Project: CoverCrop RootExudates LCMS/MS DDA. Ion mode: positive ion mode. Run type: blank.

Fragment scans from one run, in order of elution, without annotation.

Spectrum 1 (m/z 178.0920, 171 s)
68.051 : 4; 82.065 : 2; 82.072 : 3; 89.038 : 6; 95.058 : 7; 96.045 : 100; 96.074 : 3; 96.961 : 5; 97.051 : 2; 105.069 : 2; 109.075 : 22; 109.083 : 18; 110.086 : 3; 121.074 : 3; 121.084 : 2; 121.093 : 3; 132.055 : 3; 134.066 : 4; 134.104 : 3; 136.099 : 4; 148.071 : 4; 151.122 : 2

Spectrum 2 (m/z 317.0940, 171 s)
112.114 : 17; 113.058 : 9; 128.108 : 10; 130.066 : 20; 146.060 : 27; 158.058 : 23; 160.078 : 11; 167.065 : 9; 171.089 : 26; 171.099 : 10; 175.093 : 19; 176.072 : 11; 184.136 : 10; 187.085 : 41; 189.101 : 27; 200.086 : 11; 215.079 : 19; 233.089 : 15; 246.088 : 14; 275.112 : 100; 276.119 : 13; 299.133 : 11

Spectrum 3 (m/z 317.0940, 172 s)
103.066 : 9; 112.111 : 12; 113.060 : 14; 130.065 : 8; 132.082 : 9; 144.061 : 10; 146.066 : 20; 154.063 : 14; 158.065 : 9; 159.103 : 10; 169.077 : 11; 170.083 : 14; 171.095 : 34; 175.087 : 21; 187.090 : 32; 188.096 : 20; 189.105 : 11; 233.091 : 37; 243.124 : 9; 257.139 : 10; 275.117 : 100; 276.120 : 10

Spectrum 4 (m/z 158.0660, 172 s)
77.038 : 11; 77.048 : 6; 91.051 : 11; 91.061 : 11; 115.055 : 100; 115.061 : 36; 116.062 : 26; 117.057 : 8; 117.076 : 6; 118.062 : 6; 118.070 : 8; 128.055 : 6; 128.062 : 6; 128.076 : 13; 129.068 : 10; 129.078 : 7; 142.066 : 13; 143.068 : 66; 143.078 : 57; 144.079 : 10; 144.097 : 5; 156.083 : 17

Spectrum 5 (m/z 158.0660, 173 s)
81.058 : 4; 89.041 : 4; 91.056 : 11; 113.038 : 4; 115.055 : 83; 116.051 : 4; 116.064 : 19; 117.059 : 9; 117.068 : 6; 127.055 : 3; 129.055 : 4; 129.081 : 6; 130.066 : 10; 131.069 : 6; 140.057 : 9; 142.059 : 5; 142.066 : 6; 143.074 : 100; 144.066 : 21; 144.081 : 17; 144.090 : 5; 156.077 : 6

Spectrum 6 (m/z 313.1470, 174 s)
112.114 : 48; 121.069 : 17; 123.081 : 20; 123.087 : 19; 137.098 : 100; 141.072 : 22; 161.097 : 15; 166.099 : 19; 168.078 : 26; 175.103 : 18; 182.995 : 16; 183.111 : 22; 184.069 : 16; 185.002 : 14; 193.138 : 22; 195.084 : 20; 198.125 : 17; 207.949 : 19; 208.140 : 18; 225.177 : 19; 267.176 : 49; 295.150 : 14

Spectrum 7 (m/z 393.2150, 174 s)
97.003 : 33; 112.110 : 28; 119.091 : 33; 139.919 : 41; 143.083 : 56; 148.108 : 30; 151.106 : 50; 156.099 : 31; 156.113 : 37; 163.012 : 33; 177.101 : 33; 182.083 : 31; 189.086 : 30; 207.086 : 31; 209.016 : 30; 253.102 : 44; 267.200 : 35; 277.122 : 39; 319.111 : 42; 326.064 : 29; 348.184 : 40; 376.172 : 100

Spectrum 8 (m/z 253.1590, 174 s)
69.040 : 12; 70.067 : 20; 83.088 : 21; 84.053 : 13; 96.067 : 16; 109.061 : 16; 109.068 : 20; 109.074 : 13; 112.112 : 100; 123.084 : 43; 126.095 : 11; 134.099 : 11; 135.057 : 15; 135.079 : 18; 153.091 : 15; 165.096 : 11; 165.109 : 15; 176.107 : 11; 187.097 : 15; 194.120 : 16; 207.147 : 17; 208.173 : 38

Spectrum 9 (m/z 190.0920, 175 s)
91.065 : 5; 105.074 : 7; 115.056 : 11; 119.073 : 9; 120.082 : 19; 121.081 : 4; 122.090 : 4; 132.085 : 6; 144.082 : 5; 145.077 : 6; 146.071 : 5; 146.095 : 12; 147.102 : 42; 148.112 : 40; 149.116 : 9; 157.088 : 5; 158.078 : 6; 160.072 : 5; 162.093 : 100; 163.097 : 5; 172.105 : 6; 174.093 : 10

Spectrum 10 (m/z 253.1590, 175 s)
91.055 : 22; 93.036 : 13; 93.073 : 19; 95.090 : 23; 97.071 : 13; 98.096 : 17; 112.073 : 13; 112.110 : 100; 112.119 : 61; 123.084 : 20; 124.119 : 21; 135.084 : 13; 136.081 : 13; 160.119 : 16; 162.122 : 17; 167.098 : 14; 175.121 : 24; 176.111 : 21; 190.089 : 16; 194.123 : 14; 208.174 : 20; 253.157 : 26

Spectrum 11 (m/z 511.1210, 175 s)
74.064 : 5; 98.062 : 6; 155.027 : 5; 168.076 : 5; 179.093 : 5; 184.143 : 3; 245.080 : 4; 251.125 : 7; 262.092 : 7; 283.145 : 4; 287.114 : 4; 290.177 : 3; 305.202 : 4; 317.087 : 100; 318.094 : 10; 339.110 : 5; 393.158 : 4; 397.199 : 4; 414.142 : 9; 445.226 : 5; 451.254 : 4; 468.345 : 5

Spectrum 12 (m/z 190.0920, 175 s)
91.054 : 15; 106.069 : 6; 118.065 : 7; 119.070 : 19; 120.079 : 11; 120.087 : 12; 121.085 : 6; 121.108 : 6; 132.081 : 10; 146.097 : 22; 147.105 : 61; 148.110 : 30; 148.117 : 43; 162.091 : 100; 162.098 : 37; 162.128 : 10; 163.095 : 28; 172.115 : 18; 172.126 : 6; 174.081 : 7; 174.105 : 9; 175.112 : 7

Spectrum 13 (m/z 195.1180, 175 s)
89.043 : 19; 93.073 : 13; 94.066 : 19; 95.027 : 54; 95.059 : 100; 95.068 : 40; 113.075 : 22; 113.963 : 11; 117.036 : 19; 119.087 : 11; 121.091 : 23; 122.096 : 14; 130.072 : 11; 135.085 : 12; 144.089 : 11; 150.077 : 11; 150.103 : 13; 163.038 : 13; 165.060 : 10; 173.132 : 12; 177.121 : 15; 177.147 : 15

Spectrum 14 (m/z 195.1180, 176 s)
71.943 : 10; 84.045 : 21; 85.955 : 16; 91.055 : 26; 93.069 : 16; 94.068 : 26; 95.026 : 42; 95.065 : 100; 96.023 : 10; 97.064 : 10; 108.087 : 16; 110.041 : 15; 113.067 : 10; 120.080 : 11; 122.094 : 10; 123.047 : 12; 124.075 : 10; 136.112 : 14; 138.095 : 11; 160.113 : 12; 163.043 : 11; 166.086 : 10

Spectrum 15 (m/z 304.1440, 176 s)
82.068 : 18; 98.062 : 22; 98.067 : 17; 117.059 : 18; 126.052 : 17; 126.060 : 86; 135.083 : 16; 144.066 : 100; 149.081 : 20; 158.096 : 28; 181.079 : 25; 190.128 : 18; 206.157 : 16; 213.079 : 20; 216.176 : 66; 233.099 : 16; 240.048 : 21; 241.132 : 17; 246.125 : 26; 269.076 : 18; 286.174 : 34; 304.142 : 19

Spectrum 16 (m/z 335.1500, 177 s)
83.059 : 11; 117.065 : 18; 121.077 : 13; 126.052 : 15; 165.142 : 62; 173.045 : 15; 187.087 : 11; 193.073 : 55; 210.154 : 15; 211.106 : 13; 218.100 : 13; 218.126 : 27; 229.106 : 19; 231.069 : 18; 237.032 : 12; 246.083 : 12; 275.139 : 32; 275.155 : 100; 300.114 : 25; 317.146 : 16; 317.159 : 14; 333.151 : 16

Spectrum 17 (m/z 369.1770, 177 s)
112.112 : 34; 123.082 : 22; 126.059 : 26; 132.072 : 24; 143.078 : 22; 144.083 : 34; 148.076 : 40; 151.083 : 24; 155.091 : 22; 193.128 : 23; 221.088 : 22; 235.146 : 100; 236.111 : 28; 255.074 : 23; 255.109 : 29; 279.015 : 33; 287.132 : 24; 295.159 : 52; 309.183 : 26; 327.149 : 27; 341.023 : 27; 352.184 : 33

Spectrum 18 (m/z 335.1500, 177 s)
83.060 : 9; 106.074 : 11; 111.063 : 11; 122.095 : 12; 133.103 : 9; 142.090 : 9; 165.139 : 48; 167.040 : 13; 178.082 : 10; 189.110 : 9; 193.070 : 20; 193.080 : 21; 228.130 : 9; 236.076 : 16; 263.139 : 9; 271.151 : 11; 275.151 : 100; 276.164 : 15; 317.112 : 11; 317.153 : 9; 318.181 : 10; 319.167 : 11

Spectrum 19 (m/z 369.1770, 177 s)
83.090 : 23; 112.112 : 32; 116.067 : 26; 123.083 : 37; 124.082 : 28; 165.092 : 26; 171.079 : 49; 179.122 : 23; 182.123 : 23; 235.141 : 65; 235.150 : 100; 236.146 : 32; 248.130 : 33; 250.046 : 23; 250.118 : 23; 250.129 : 36; 260.140 : 24; 281.153 : 36; 295.159 : 27; 298.094 : 25; 351.211 : 40; 369.174 : 32

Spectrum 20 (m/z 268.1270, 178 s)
98.067 : 41; 98.076 : 38; 105.037 : 27; 105.042 : 30; 107.091 : 24; 111.056 : 33; 112.081 : 22; 112.117 : 49; 126.068 : 100; 150.063 : 40; 150.091 : 28; 152.106 : 24; 168.073 : 40; 168.082 : 21; 190.139 : 28; 204.069 : 27; 222.154 : 24; 226.143 : 23; 232.109 : 24; 240.039 : 36; 250.163 : 21; 251.120 : 76

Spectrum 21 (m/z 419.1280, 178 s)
123.080 : 13; 132.063 : 13; 135.089 : 15; 144.044 : 12; 144.075 : 17; 162.088 : 13; 235.109 : 13; 246.797 : 16; 257.106 : 13; 264.166 : 17; 275.113 : 31; 322.148 : 13; 330.125 : 20; 331.410 : 16; 352.142 : 19; 357.149 : 100; 357.167 : 46; 358.144 : 17; 358.172 : 16; 359.131 : 52; 383.681 : 13; 402.203 : 17

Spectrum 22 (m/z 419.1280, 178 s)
112.084 : 22; 186.087 : 20; 192.146 : 20; 198.101 : 29; 210.092 : 36; 218.085 : 29; 224.147 : 23; 232.091 : 20; 259.117 : 37; 264.165 : 45; 268.160 : 36; 270.085 : 31; 275.115 : 22; 286.137 : 23; 356.217 : 38; 357.149 : 83; 357.167 : 100; 358.158 : 35; 359.124 : 48; 359.139 : 59; 373.150 : 23; 401.153 : 20

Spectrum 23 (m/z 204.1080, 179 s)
91.060 : 35; 107.076 : 57; 120.081 : 20; 121.090 : 42; 131.072 : 30; 132.076 : 31; 134.098 : 27; 144.081 : 36; 146.084 : 26; 146.098 : 40; 146.105 : 32; 147.104 : 37; 158.097 : 25; 160.117 : 100; 161.119 : 23; 162.128 : 64; 162.137 : 20; 164.120 : 23; 171.108 : 32; 174.093 : 22; 176.148 : 46; 186.129 : 70

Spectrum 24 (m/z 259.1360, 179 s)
82.065 : 7; 96.083 : 7; 96.090 : 6; 100.081 : 8; 104.114 : 8; 112.114 : 6; 114.092 : 100; 118.060 : 10; 121.090 : 6; 139.073 : 5; 149.032 : 6; 158.090 : 13; 168.083 : 6; 172.113 : 6; 173.104 : 8; 178.093 : 5; 178.101 : 7; 186.056 : 7; 214.144 : 7; 214.159 : 12; 242.119 : 12; 242.177 : 5

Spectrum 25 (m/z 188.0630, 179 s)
68.025 : 5; 77.040 : 6; 85.053 : 7; 91.060 : 5; 104.050 : 100; 105.054 : 5; 115.913 : 4; 116.049 : 10; 117.060 : 6; 118.068 : 3; 121.080 : 6; 131.077 : 4; 144.042 : 3; 145.087 : 7; 146.070 : 10; 147.078 : 4; 158.101 : 10; 159.104 : 12; 160.087 : 4; 172.118 : 15; 172.126 : 6; 174.124 : 7

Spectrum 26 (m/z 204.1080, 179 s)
106.067 : 27; 107.072 : 23; 108.085 : 15; 120.082 : 13; 121.088 : 15; 122.080 : 18; 130.069 : 19; 131.073 : 28; 131.086 : 12; 132.073 : 14; 132.081 : 13; 133.077 : 13; 135.112 : 14; 146.064 : 14; 146.098 : 90; 147.106 : 14; 158.100 : 18; 160.100 : 14; 160.113 : 100; 162.129 : 61; 171.105 : 45; 186.129 : 49

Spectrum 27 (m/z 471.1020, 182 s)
109.082 : 99; 120.056 : 82; 129.111 : 43; 181.091 : 55; 193.025 : 38; 198.079 : 46; 204.077 : 38; 216.107 : 60; 225.095 : 46; 231.140 : 38; 233.102 : 39; 244.114 : 42; 260.202 : 38; 261.165 : 46; 294.151 : 72; 309.119 : 53; 326.169 : 51; 329.161 : 57; 353.171 : 38; 453.282 : 39; 455.121 : 47; 471.108 : 100

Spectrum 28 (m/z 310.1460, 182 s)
109.069 : 19; 110.099 : 87; 112.112 : 22; 127.053 : 36; 149.073 : 22; 160.112 : 48; 163.089 : 34; 164.071 : 100; 166.060 : 19; 178.115 : 20; 178.127 : 82; 179.107 : 24; 181.096 : 75; 182.126 : 38; 203.125 : 20; 209.129 : 32; 221.129 : 49; 228.119 : 34; 239.140 : 29; 251.156 : 20; 252.142 : 34; 264.186 : 21

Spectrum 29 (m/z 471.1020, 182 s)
112.078 : 66; 138.065 : 54; 139.090 : 76; 147.078 : 45; 160.064 : 48; 211.153 : 85; 214.104 : 49; 238.128 : 55; 292.181 : 100; 339.148 : 60; 341.214 : 49; 347.185 : 67; 395.212 : 54; 407.190 : 72; 408.117 : 50; 427.090 : 93; 427.144 : 56; 427.217 : 51; 435.189 : 49; 453.232 : 46; 454.264 : 51; 471.101 : 84

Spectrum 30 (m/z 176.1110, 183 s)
68.055 : 9; 78.041 : 10; 83.084 : 10; 85.034 : 11; 89.032 : 14; 89.038 : 18; 94.064 : 100; 94.071 : 55; 105.070 : 10; 107.081 : 12; 129.078 : 17; 132.078 : 7; 132.089 : 20; 133.063 : 10; 141.072 : 8; 144.062 : 12; 146.094 : 16; 146.103 : 7; 158.092 : 12; 159.082 : 9; 160.072 : 10; 160.115 : 14
